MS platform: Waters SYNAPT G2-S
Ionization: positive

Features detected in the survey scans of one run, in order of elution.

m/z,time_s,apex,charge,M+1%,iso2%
140.962,34,8.8e2,-,-,-
193.934,34,5.0e2,-,-,-
219.047,46,7.3e2,-,-,-
216.981,51,5.5e2,-,-,-
132.102,55,1.9e3,-,-,-
359.202,55,1.5e3,-,-,-
133.928,59,8.8e2,-,-,-
249.027,59,8.4e2,-,-,-
203.970,59,8.3e2,-,-,-
139.955,59,7.5e2,-,-,-
169.966,59,6.5e2,-,-,-
199.976,59,6.0e2,-,-,-
300.005,59,4.4e2,-,-,-
379.120,59,4.2e2,-,-,-
100.991,63,1.9e3,-,-,-
191.973,63,1.9e3,-,-,-
173.961,63,1.5e3,-,-,-
154.024,63,1.2e3,-,-,-
157.965,63,1.2e3,-,-,-
355.073,63,1.1e3,-,-,-
126.948,63,1.1e3,-,-,-
136.931,63,1.0e3,-,-,-
138.042,63,1.0e3,-,-,-
197.004,63,9.4e2,-,-,-
167.974,63,9.3e2,-,-,-
189.007,63,8.9e2,-,-,-
186.968,63,7.5e2,-,-,-
135.030,63,7.3e2,-,-,-
265.022,63,5.4e2,-,-,-
144.958,63,5.3e2,-,-,-
290.134,63,5.1e2,-,-,-
128.022,63,4.1e2,-,-,-
346.996,63,4.1e2,-,-,-
163.968,63,4.0e2,-,-,-
226.045,66,1.6e3,-,-,-
135.003,66,1.4e3,-,-,-
190.987,66,1.3e3,-,-,-
613.158,66,1.1e3,-,-,-
484.113,66,1.0e3,-,-,-
193.930,66,8.8e2,-,-,-
